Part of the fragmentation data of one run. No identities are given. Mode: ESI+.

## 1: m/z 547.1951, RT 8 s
msms <- data.frame(mz = c(233.077, 337.104, 338.107, 339.112),
  intensity = c(153, 1000, 206, 35))

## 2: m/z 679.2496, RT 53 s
msms <- data.frame(mz = c(337.104, 338.104, 365.134, 366.141, 367.133),
  intensity = c(413, 130, 1000, 249, 40))

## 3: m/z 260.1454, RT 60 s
msms <- data.frame(mz = c(118.047, 125.095, 127.054, 143.106, 144.062, 145.017, 162.082, 163.003, 171.086, 180.090, 191.059, 199.064, 217.076, 235.085),
  intensity = c(153, 201, 95, 144, 198, 88, 111, 88, 1000, 656, 107, 215, 533, 105))

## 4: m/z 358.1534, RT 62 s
msms <- data.frame(mz = c(105.034, 106.036, 163.074, 164.079, 183.099, 199.066, 200.069, 215.032, 217.076, 235.083, 245.067, 263.086),
  intensity = c(562, 59, 1000, 76, 55, 206, 46, 62, 472, 107, 238, 53))

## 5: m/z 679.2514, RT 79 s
msms <- data.frame(mz = c(337.106, 338.104, 365.135, 366.140, 622.029),
  intensity = c(489, 114, 1000, 281, 34))

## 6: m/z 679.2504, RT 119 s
msms <- data.frame(mz = c(337.102, 338.107, 365.134, 366.137),
  intensity = c(452, 158, 1000, 259))

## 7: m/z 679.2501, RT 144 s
msms <- data.frame(mz = c(337.104, 338.110, 365.133, 366.137, 367.141, 391.085),
  intensity = c(490, 98, 1000, 280, 37, 30))

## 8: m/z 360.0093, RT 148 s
msms <- data.frame(mz = c(105.033, 125.057, 153.056, 163.074, 164.079, 167.068, 170.057, 181.048, 185.079, 191.069, 208.095),
  intensity = c(473, 40, 34, 1000, 138, 40, 37, 59, 56, 44, 65))

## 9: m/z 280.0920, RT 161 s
msms <- data.frame(mz = c(92.050, 105.031, 107.063, 108.043, 109.048, 122.071, 124.086, 125.092, 156.010, 186.032, 204.042, 205.045, 213.111, 215.024),
  intensity = c(291, 69, 46, 710, 69, 52, 1000, 81, 486, 65, 640, 90, 172, 80))

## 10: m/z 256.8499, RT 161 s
msms <- data.frame(mz = c(99.044, 102.090, 105.032, 105.070, 107.050, 122.036, 133.065, 137.060, 138.061, 139.076, 147.081, 163.072, 165.092, 202.108),
  intensity = c(47, 43, 120, 249, 67, 56, 221, 1000, 130, 53, 47, 82, 143, 102))

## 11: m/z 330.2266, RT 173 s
msms <- data.frame(mz = c(81.071, 84.080, 105.034, 116.107, 123.116, 142.123, 149.059, 150.063, 330.229),
  intensity = c(38, 38, 213, 261, 114, 33, 1000, 61, 44))

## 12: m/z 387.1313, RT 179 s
msms <- data.frame(mz = c(105.033, 177.056, 193.041, 195.033, 197.013, 213.044, 231.053, 232.056, 247.023, 248.984, 249.063, 250.066, 385.220, 387.131),
  intensity = c(74, 45, 50, 76, 47, 341, 990, 59, 45, 39, 1000, 51, 95, 47))

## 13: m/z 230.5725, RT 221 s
msms <- data.frame(mz = c(77.039, 95.050, 105.034, 106.038, 149.060, 150.063, 160.992, 163.029, 179.002, 181.039, 197.012, 198.015, 215.023, 216.026),
  intensity = c(56, 114, 1000, 84, 509, 98, 155, 85, 350, 43, 673, 51, 985, 88))

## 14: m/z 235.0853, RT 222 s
msms <- data.frame(mz = c(77.040, 95.051, 105.034, 106.037, 132.972, 148.989, 149.060, 150.985, 166.999, 168.995, 195.010, 212.985, 231.000, 233.080),
  intensity = c(61, 128, 1000, 70, 54, 125, 352, 760, 97, 328, 91, 184, 74, 456))

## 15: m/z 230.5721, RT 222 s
msms <- data.frame(mz = c(77.040, 95.050, 105.034, 106.037, 149.060, 150.064, 160.991, 163.028, 179.002, 181.038, 197.012, 198.016, 215.023, 216.026),
  intensity = c(86, 125, 1000, 101, 456, 74, 145, 60, 340, 43, 583, 43, 936, 83))

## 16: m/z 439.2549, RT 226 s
msms <- data.frame(mz = c(89.061, 102.068, 105.034, 133.086, 144.076, 177.112, 215.024, 231.100, 233.079, 234.083, 247.083, 437.217, 437.250),
  intensity = c(242, 35, 41, 206, 58, 97, 39, 119, 1000, 67, 37, 49, 131))

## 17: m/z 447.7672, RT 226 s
msms <- data.frame(mz = c(87.046, 89.059, 105.033, 133.087, 144.076, 149.062, 177.111, 233.076, 234.080, 235.085, 235.129, 251.080, 277.096, 321.122),
  intensity = c(234, 620, 241, 1000, 347, 508, 483, 805, 646, 278, 269, 361, 294, 234))

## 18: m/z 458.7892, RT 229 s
msms <- data.frame(mz = c(80.056, 89.061, 102.069, 105.034, 133.086, 149.060, 177.112, 215.023, 233.079, 233.116, 247.131, 251.162, 252.163, 261.108),
  intensity = c(92, 324, 49, 81, 364, 74, 92, 50, 437, 49, 62, 1000, 105, 58))

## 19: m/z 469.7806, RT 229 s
msms <- data.frame(mz = c(89.062, 105.035, 133.087, 149.062, 174.074, 177.114, 218.100, 233.078, 261.111, 262.114, 275.078, 447.233, 467.261, 468.270),
  intensity = c(498, 127, 615, 212, 170, 263, 141, 593, 1000, 182, 160, 185, 581, 203))

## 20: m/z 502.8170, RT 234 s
msms <- data.frame(mz = c(89.061, 102.068, 124.081, 133.086, 144.079, 155.100, 163.040, 177.114, 221.140, 233.076, 263.126, 277.106, 285.065, 501.264),
  intensity = c(1000, 180, 199, 967, 131, 120, 288, 450, 111, 103, 90, 159, 149, 96))

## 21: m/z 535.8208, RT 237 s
msms <- data.frame(mz = c(89.061, 102.067, 133.087, 134.089, 144.078, 166.090, 177.112, 181.051, 188.101, 215.021, 221.139, 233.074, 325.203, 337.105),
  intensity = c(795, 172, 1000, 104, 294, 272, 402, 129, 202, 107, 174, 111, 119, 114))

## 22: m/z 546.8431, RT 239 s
msms <- data.frame(mz = c(89.061, 102.069, 124.082, 133.087, 144.078, 163.039, 177.114, 221.139, 233.078, 263.130, 337.105, 338.109, 545.289),
  intensity = c(223, 36, 42, 365, 47, 100, 180, 46, 184, 34, 1000, 166, 32))

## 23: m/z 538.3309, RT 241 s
msms <- data.frame(mz = c(95.086, 109.100, 137.097, 142.057, 149.058, 155.107, 201.097, 229.073, 247.086, 261.101, 265.095, 401.189, 419.199, 535.300),
  intensity = c(196, 228, 179, 260, 182, 461, 189, 309, 1000, 159, 434, 314, 181, 160))

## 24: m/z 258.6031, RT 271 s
msms <- data.frame(mz = c(95.050, 105.034, 106.037, 151.027, 160.991, 163.075, 164.078, 179.002, 197.012, 211.028, 215.022, 216.026, 229.037, 233.033),
  intensity = c(60, 1000, 100, 35, 96, 339, 60, 230, 422, 34, 677, 59, 50, 51))

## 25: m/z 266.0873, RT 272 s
msms <- data.frame(mz = c(95.049, 105.034, 106.038, 130.979, 148.989, 150.984, 163.075, 168.994, 191.016, 194.973, 209.026, 212.983, 235.004, 253.014),
  intensity = c(136, 1000, 84, 181, 199, 742, 188, 466, 126, 65, 388, 194, 67, 280))

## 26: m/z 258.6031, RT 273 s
msms <- data.frame(mz = c(77.039, 95.050, 105.034, 106.037, 133.016, 160.991, 163.075, 164.078, 179.001, 197.012, 211.028, 215.022, 216.026, 229.039),
  intensity = c(45, 61, 1000, 97, 42, 80, 332, 55, 203, 404, 37, 662, 52, 40))

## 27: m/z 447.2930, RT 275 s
msms <- data.frame(mz = c(105.034, 133.067, 163.074, 179.003, 197.013, 215.023, 227.127, 247.085, 261.110, 275.127, 295.088, 313.095, 335.189, 447.292),
  intensity = c(36, 16, 33, 28, 43, 100, 18, 18, 35, 27, 21, 15, 18, 1000))

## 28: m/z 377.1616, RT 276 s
msms <- data.frame(mz = c(105.034, 145.070, 160.991, 179.002, 191.059, 197.012, 197.083, 206.088, 209.068, 215.022, 258.101, 277.074, 295.085, 313.096),
  intensity = c(204, 80, 85, 201, 100, 364, 214, 119, 100, 646, 1000, 85, 479, 240))

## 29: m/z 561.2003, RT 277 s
msms <- data.frame(mz = c(179.002, 197.012, 215.023, 255.053, 261.110, 295.085, 296.088, 313.095, 314.098, 323.080, 324.082, 341.090, 342.093, 515.196),
  intensity = c(86, 178, 350, 75, 60, 415, 55, 520, 98, 1000, 153, 819, 140, 55))

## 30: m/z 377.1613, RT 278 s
msms <- data.frame(mz = c(105.033, 145.070, 160.991, 179.001, 191.058, 197.012, 197.083, 206.088, 209.069, 215.022, 258.101, 277.075, 295.085, 313.095),
  intensity = c(334, 122, 114, 250, 123, 514, 243, 163, 155, 927, 1000, 113, 629, 355))

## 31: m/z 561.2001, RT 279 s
msms <- data.frame(mz = c(179.002, 197.012, 215.021, 255.053, 261.108, 295.083, 296.088, 313.094, 314.100, 323.080, 323.181, 324.081, 341.091, 342.094),
  intensity = c(97, 231, 452, 80, 404, 503, 102, 617, 106, 1000, 107, 142, 982, 123))

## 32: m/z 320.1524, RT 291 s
msms <- data.frame(mz = c(107.049, 108.053, 144.033, 147.079, 170.067, 179.072, 188.077, 215.020, 231.068, 233.084, 249.079, 251.095, 267.090, 268.091),
  intensity = c(1000, 101, 48, 64, 462, 227, 317, 64, 63, 107, 215, 251, 430, 55))

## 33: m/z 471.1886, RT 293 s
msms <- data.frame(mz = c(105.034, 227.062, 233.077, 245.070, 245.130, 259.086, 261.109, 262.112, 263.079, 281.086, 301.094, 319.104, 469.240, 471.190),
  intensity = c(53, 112, 289, 427, 67, 104, 1000, 124, 405, 47, 320, 206, 52, 420))

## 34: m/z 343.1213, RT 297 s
msms <- data.frame(mz = c(105.034, 106.036, 107.085, 123.080, 154.065, 155.072, 156.080, 157.086, 163.074, 204.041, 247.083, 277.143, 293.206, 343.120),
  intensity = c(996, 85, 87, 90, 134, 91, 751, 159, 1000, 163, 95, 89, 67, 188))

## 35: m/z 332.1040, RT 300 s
msms <- data.frame(mz = c(105.033, 140.013, 149.059, 150.063, 157.121, 177.028, 332.104),
  intensity = c(242, 359, 1000, 54, 33, 219, 69))

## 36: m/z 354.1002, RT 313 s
msms <- data.frame(mz = c(95.085, 105.033, 111.079, 121.099, 149.060, 153.090, 159.118, 178.998, 197.007, 215.023, 354.101),
  intensity = c(309, 856, 258, 243, 426, 297, 234, 231, 399, 829, 1000))

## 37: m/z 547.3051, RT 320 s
msms <- data.frame(mz = c(125.096, 143.068, 189.109, 227.126, 233.079, 245.137, 257.081, 261.105, 277.175, 291.117, 337.102, 338.108, 341.201, 545.346),
  intensity = c(111, 117, 265, 270, 234, 118, 98, 109, 109, 116, 1000, 203, 107, 277))

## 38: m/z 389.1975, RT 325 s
msms <- data.frame(mz = c(140.003, 154.001, 163.006, 182.032, 191.038, 210.064, 219.052, 237.061, 247.046, 265.057, 303.108, 306.994, 321.119, 363.056),
  intensity = c(1000, 792, 698, 426, 250, 327, 703, 643, 255, 534, 272, 365, 685, 324))

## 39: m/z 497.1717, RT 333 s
msms <- data.frame(mz = c(89.058, 105.034, 149.058, 163.108, 184.069, 215.025, 233.076, 261.107, 267.055, 277.073, 381.090, 495.174, 495.311, 497.173),
  intensity = c(58, 54, 49, 43, 39, 59, 155, 365, 40, 49, 170, 56, 70, 1000))

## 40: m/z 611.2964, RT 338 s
msms <- data.frame(mz = c(125.096, 197.077, 211.092, 213.111, 227.125, 337.103, 365.135, 423.193, 424.198, 425.195, 437.208, 438.215, 609.317, 611.296),
  intensity = c(15, 36, 61, 33, 57, 14, 16, 190, 55, 16, 133, 37, 28, 1000))

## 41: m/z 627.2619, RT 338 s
msms <- data.frame(mz = c(213.110, 227.126, 249.062, 263.077, 301.093, 439.159, 440.161, 453.172, 454.173, 457.169, 458.175, 471.184, 624.026, 627.262),
  intensity = c(220, 453, 89, 190, 89, 450, 101, 253, 88, 382, 151, 111, 565, 1000))

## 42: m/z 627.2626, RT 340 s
msms <- data.frame(mz = c(133.083, 149.058, 163.108, 209.076, 227.126, 337.100, 453.176, 542.010, 623.025, 624.026, 624.303, 625.026, 625.310, 627.262),
  intensity = c(62, 77, 61, 60, 98, 64, 69, 118, 67, 1000, 421, 221, 151, 189))

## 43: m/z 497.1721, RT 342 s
msms <- data.frame(mz = c(105.031, 129.051, 130.055, 163.074, 233.075, 261.107, 277.065, 278.068, 279.065, 375.135, 381.090, 382.096, 409.128, 497.172),
  intensity = c(19, 96, 9, 21, 143, 68, 289, 44, 10, 32, 107, 28, 11, 1000))

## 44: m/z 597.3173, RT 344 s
msms <- data.frame(mz = c(125.095, 171.100, 183.098, 189.108, 211.091, 227.125, 387.230, 407.054, 409.216, 410.218, 437.208, 438.213, 595.336, 597.317),
  intensity = c(26, 36, 22, 33, 79, 53, 64, 31, 260, 77, 103, 25, 119, 1000))

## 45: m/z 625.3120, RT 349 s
msms <- data.frame(mz = c(437.208, 477.983, 539.998, 558.009, 622.021, 623.024, 625.312),
  intensity = c(77, 40, 109, 46, 1000, 260, 270))

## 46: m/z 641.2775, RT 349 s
msms <- data.frame(mz = c(189.110, 227.125, 228.127, 245.066, 263.077, 301.089, 337.101, 415.159, 453.175, 454.176, 455.176, 471.184, 472.187, 641.277),
  intensity = c(43, 644, 66, 153, 257, 113, 107, 125, 856, 189, 43, 358, 84, 1000))

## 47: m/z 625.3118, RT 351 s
msms <- data.frame(mz = c(475.986, 477.982, 539.998, 558.008, 622.020, 623.024),
  intensity = c(31, 45, 119, 41, 1000, 259))

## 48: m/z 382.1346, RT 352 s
msms <- data.frame(mz = c(81.071, 105.033, 109.101, 135.077, 195.001, 213.033, 215.019, 260.095, 293.207, 335.148, 382.131),
  intensity = c(211, 230, 190, 190, 163, 370, 172, 205, 245, 190, 1000))

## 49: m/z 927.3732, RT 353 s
msms <- data.frame(mz = c(365.206, 366.208, 425.228, 426.230, 567.246, 627.265, 687.282, 747.318, 807.332, 808.326, 867.352, 868.355, 869.355, 927.372),
  intensity = c(41, 19, 24, 12, 18, 14, 15, 22, 90, 25, 235, 120, 28, 1000))

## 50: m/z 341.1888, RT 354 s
msms <- data.frame(mz = c(95.046, 105.032, 106.034, 149.054, 163.074, 197.008, 215.018, 269.132, 285.125, 341.188),
  intensity = c(42, 1000, 49, 51, 841, 41, 44, 96, 103, 735))

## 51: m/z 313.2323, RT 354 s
msms <- data.frame(mz = c(81.070, 95.085, 105.032, 107.085, 119.084, 127.110, 133.098, 147.114, 149.058, 150.060, 165.123, 179.141, 277.214, 295.224),
  intensity = c(89, 77, 393, 89, 60, 49, 83, 106, 1000, 61, 44, 141, 106, 99))

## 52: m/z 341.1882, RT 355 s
msms <- data.frame(mz = c(105.032, 105.070, 107.084, 119.085, 149.054, 161.056, 163.073, 164.078, 197.009, 227.055, 269.134, 285.128, 286.131, 341.189),
  intensity = c(1000, 64, 44, 44, 73, 52, 833, 93, 52, 49, 59, 182, 71, 882))

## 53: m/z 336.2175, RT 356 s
msms <- data.frame(mz = c(93.069, 105.032, 117.065, 121.099, 149.057, 195.091, 215.018, 229.072, 276.228, 285.058, 294.240, 315.123, 336.218),
  intensity = c(296, 364, 285, 229, 425, 261, 446, 340, 287, 229, 927, 235, 1000))

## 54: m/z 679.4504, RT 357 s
msms <- data.frame(mz = c(227.128, 261.218, 335.213, 337.101, 338.102, 363.116, 365.131, 365.227, 366.134, 367.206, 381.124, 677.333, 677.430, 679.451),
  intensity = c(19, 24, 38, 202, 45, 44, 387, 23, 76, 25, 19, 16, 40, 1000))

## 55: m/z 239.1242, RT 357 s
msms <- data.frame(mz = c(95.048, 105.033, 106.035, 121.029, 163.075, 178.996, 197.009, 215.019, 231.012),
  intensity = c(113, 1000, 50, 64, 229, 45, 52, 79, 47))

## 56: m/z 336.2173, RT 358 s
msms <- data.frame(mz = c(105.034, 133.064, 147.114, 149.061, 150.060, 178.998, 247.076, 336.219),
  intensity = c(876, 368, 392, 689, 445, 569, 368, 1000))

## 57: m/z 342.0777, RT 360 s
msms <- data.frame(mz = c(77.039, 95.048, 105.032, 106.035, 149.058, 150.061, 150.982, 168.992, 195.007, 212.981, 230.991, 238.996, 265.008, 283.022),
  intensity = c(45, 60, 1000, 87, 715, 73, 201, 95, 127, 186, 66, 192, 46, 214))

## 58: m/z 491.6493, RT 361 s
msms <- data.frame(mz = c(105.032, 149.058, 150.061, 178.999, 197.009, 215.019, 267.050, 285.060, 334.092, 335.095, 371.075, 389.085, 475.100, 476.104),
  intensity = c(416, 638, 64, 37, 70, 119, 64, 94, 1000, 119, 122, 92, 289, 80))

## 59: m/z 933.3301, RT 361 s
msms <- data.frame(mz = c(469.041, 619.217, 620.220, 621.218, 637.227, 638.230),
  intensity = c(84, 1000, 350, 109, 108, 37))

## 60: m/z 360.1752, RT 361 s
msms <- data.frame(mz = c(93.068, 105.033, 106.035, 125.094, 127.110, 149.058, 150.062, 151.063, 163.074, 201.147, 202.146, 217.140, 343.239),
  intensity = c(59, 391, 69, 142, 53, 1000, 107, 53, 81, 248, 63, 223, 66))

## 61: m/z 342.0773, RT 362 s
msms <- data.frame(mz = c(95.048, 105.032, 106.036, 149.058, 150.061, 150.982, 168.992, 194.971, 195.007, 212.981, 230.991, 238.996, 265.010, 283.022),
  intensity = c(79, 1000, 84, 703, 59, 210, 105, 48, 116, 180, 67, 225, 55, 238))

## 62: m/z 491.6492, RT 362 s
msms <- data.frame(mz = c(105.032, 149.058, 150.061, 178.999, 197.009, 215.019, 267.050, 285.060, 334.092, 335.095, 371.075, 389.085, 475.100, 476.103),
  intensity = c(432, 647, 66, 39, 74, 119, 66, 98, 1000, 114, 130, 103, 306, 83))

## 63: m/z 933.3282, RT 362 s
msms <- data.frame(mz = c(469.041, 619.217, 620.220, 621.218, 637.226, 638.229),
  intensity = c(91, 1000, 348, 107, 116, 35))

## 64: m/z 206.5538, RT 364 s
msms <- data.frame(mz = c(77.038, 95.049, 105.033, 106.039, 116.997, 132.970, 148.988, 150.981, 151.984, 160.988, 165.992, 168.994, 178.998, 197.008),
  intensity = c(177, 256, 1000, 107, 44, 47, 47, 444, 49, 169, 63, 119, 235, 581))

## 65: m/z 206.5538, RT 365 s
msms <- data.frame(mz = c(77.039, 90.946, 95.049, 96.052, 105.033, 148.987, 150.982, 155.034, 160.988, 168.993, 178.998, 197.009, 203.056),
  intensity = c(164, 88, 209, 52, 1000, 73, 277, 55, 106, 151, 229, 513, 73))

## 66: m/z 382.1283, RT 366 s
msms <- data.frame(mz = c(105.033, 121.100, 149.058, 157.120, 163.070, 165.090, 215.019, 355.208, 373.217, 382.125),
  intensity = c(570, 160, 514, 240, 190, 188, 164, 244, 434, 1000))

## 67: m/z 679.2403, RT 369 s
msms <- data.frame(mz = c(337.099, 338.104, 365.130, 366.133, 677.432),
  intensity = c(544, 74, 1000, 210, 70))

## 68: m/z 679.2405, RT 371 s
msms <- data.frame(mz = c(149.058, 227.126, 233.076, 271.068, 337.099, 338.104, 353.095, 365.129, 366.132, 369.059, 387.065, 405.079, 491.184, 677.439),
  intensity = c(49, 49, 205, 70, 552, 111, 272, 1000, 246, 55, 156, 80, 66, 51))

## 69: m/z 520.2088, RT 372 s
msms <- data.frame(mz = c(99.043, 105.032, 124.999, 149.057, 150.060, 184.070, 185.074, 193.083),
  intensity = c(35, 99, 48, 1000, 104, 841, 47, 53))

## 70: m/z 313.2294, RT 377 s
msms <- data.frame(mz = c(105.032, 149.057, 150.061, 313.229),
  intensity = c(351, 1000, 61, 163))

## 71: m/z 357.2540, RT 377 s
msms <- data.frame(mz = c(105.032, 142.156, 163.074, 174.986, 193.001, 213.039, 215.017, 231.051, 249.060, 250.064, 267.070, 329.194, 355.275, 357.254),
  intensity = c(82, 56, 76, 26, 43, 23, 28, 27, 119, 26, 52, 29, 32, 1000))

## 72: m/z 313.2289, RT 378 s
msms <- data.frame(mz = c(105.032, 149.057, 150.061, 293.206, 313.229),
  intensity = c(374, 1000, 66, 119, 355))

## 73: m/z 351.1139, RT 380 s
msms <- data.frame(mz = c(81.070, 85.098, 89.060, 95.082, 105.033, 119.045, 133.083, 149.057, 195.119, 197.005, 311.183, 351.115),
  intensity = c(53, 62, 73, 57, 104, 59, 103, 112, 76, 49, 87, 1000))

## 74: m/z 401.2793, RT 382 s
msms <- data.frame(mz = c(105.031, 133.968, 149.057, 155.071, 156.077, 197.008, 204.040, 212.139, 215.016, 271.066, 289.076, 345.137, 399.180, 401.280),
  intensity = c(15, 9, 23, 14, 24, 7, 12, 12, 8, 12, 15, 53, 24, 1000))

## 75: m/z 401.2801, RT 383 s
msms <- data.frame(mz = c(105.032, 123.076, 149.056, 154.062, 155.069, 156.078, 157.083, 169.085, 187.057, 204.039, 212.140, 213.145, 399.176, 401.280),
  intensity = c(28, 30, 45, 50, 170, 245, 42, 22, 19, 76, 95, 29, 195, 1000))

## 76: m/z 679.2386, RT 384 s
msms <- data.frame(mz = c(149.057, 337.097, 338.101, 351.113, 365.128, 366.132, 367.141, 677.342),
  intensity = c(54, 494, 92, 36, 1000, 233, 33, 66))

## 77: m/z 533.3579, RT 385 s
msms <- data.frame(mz = c(105.031, 113.057, 149.056, 150.060, 193.084, 233.075, 259.085, 283.023, 285.059, 351.134, 530.339, 531.275, 531.357, 533.358),
  intensity = c(16, 7, 197, 15, 21, 9, 6, 7, 6, 11, 11, 11, 63, 1000))

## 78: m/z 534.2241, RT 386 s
msms <- data.frame(mz = c(105.032, 113.057, 149.057, 150.060, 193.082, 351.137),
  intensity = c(96, 34, 1000, 110, 98, 34))

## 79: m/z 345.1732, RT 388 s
msms <- data.frame(mz = c(105.032, 106.034, 149.055, 163.072, 164.075, 215.019, 215.040, 233.050, 289.111, 290.117, 345.173),
  intensity = c(701, 60, 37, 406, 57, 64, 94, 144, 378, 46, 1000))

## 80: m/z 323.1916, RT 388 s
msms <- data.frame(mz = c(109.002, 136.997, 138.000, 155.007, 211.069),
  intensity = c(117, 1000, 31, 148, 41))

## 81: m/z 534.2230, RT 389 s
msms <- data.frame(mz = c(105.032, 113.055, 149.056, 150.060, 163.072, 178.994, 193.082, 227.122, 263.072, 285.057, 351.140, 461.183, 531.354, 532.354),
  intensity = c(121, 36, 1000, 80, 38, 33, 55, 38, 45, 31, 63, 36, 179, 97))

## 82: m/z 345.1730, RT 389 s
msms <- data.frame(mz = c(105.031, 107.083, 149.055, 159.112, 163.072, 164.077, 215.020, 345.171),
  intensity = c(1000, 32, 51, 31, 830, 58, 52, 118))

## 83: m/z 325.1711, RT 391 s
msms <- data.frame(mz = c(98.983, 110.982, 116.993, 136.996, 138.977, 156.987, 174.996, 197.009, 213.049, 215.018),
  intensity = c(387, 183, 30, 47, 562, 1000, 32, 39, 78, 81))

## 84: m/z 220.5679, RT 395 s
msms <- data.frame(mz = c(95.047, 105.033, 132.971, 148.985, 150.981, 151.984, 160.987, 168.990, 178.998, 197.007, 209.023, 212.979, 215.018, 216.021),
  intensity = c(203, 1000, 65, 87, 792, 112, 118, 302, 245, 548, 67, 70, 975, 100))

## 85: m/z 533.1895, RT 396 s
msms <- data.frame(mz = c(105.031, 106.034, 163.072, 164.075, 197.008, 215.017, 359.072, 362.120, 363.123, 399.103, 503.127, 504.130, 505.131, 521.137),
  intensity = c(1000, 71, 749, 78, 77, 131, 56, 740, 96, 103, 991, 294, 76, 114))

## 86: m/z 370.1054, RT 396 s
msms <- data.frame(mz = c(95.048, 105.032, 106.035, 150.980, 163.072, 164.076, 168.990, 209.021, 212.981, 253.009, 254.012),
  intensity = c(39, 1000, 81, 62, 375, 50, 40, 122, 36, 181, 32))

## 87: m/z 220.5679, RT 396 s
msms <- data.frame(mz = c(77.038, 81.030, 95.048, 105.032, 106.034, 150.981, 151.981, 160.987, 168.990, 178.997, 197.008, 209.021, 212.979, 215.018),
  intensity = c(101, 81, 225, 1000, 91, 746, 109, 105, 421, 283, 509, 90, 92, 894))

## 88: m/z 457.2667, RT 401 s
msms <- data.frame(mz = c(105.032, 149.057, 285.056, 295.069, 313.158, 454.182, 455.184, 457.267),
  intensity = c(7, 17, 5, 6, 13, 54, 23, 1000))

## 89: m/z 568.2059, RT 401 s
msms <- data.frame(mz = c(105.031, 149.056, 150.060, 193.081, 227.170, 233.072, 295.066, 340.250),
  intensity = c(94, 1000, 87, 113, 47, 36, 32, 35))

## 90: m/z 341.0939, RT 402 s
msms <- data.frame(mz = c(105.031, 149.057, 163.072, 164.074, 215.019),
  intensity = c(1000, 163, 958, 71, 35))

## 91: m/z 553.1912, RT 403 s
msms <- data.frame(mz = c(105.031, 149.056, 150.060, 163.071, 193.081, 333.086, 553.191),
  intensity = c(105, 1000, 115, 38, 64, 55, 746))

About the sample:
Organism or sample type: Homo sapiens
MS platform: maXis
Study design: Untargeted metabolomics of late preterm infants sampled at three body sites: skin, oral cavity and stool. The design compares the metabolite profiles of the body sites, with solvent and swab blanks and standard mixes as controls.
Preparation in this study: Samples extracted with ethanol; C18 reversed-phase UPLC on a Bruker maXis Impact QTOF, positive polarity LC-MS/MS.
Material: oral cavity swab
Method: C18 RP-UPLC maXis Impact positive mode
Clinical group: healthy late preterm infant
Tags: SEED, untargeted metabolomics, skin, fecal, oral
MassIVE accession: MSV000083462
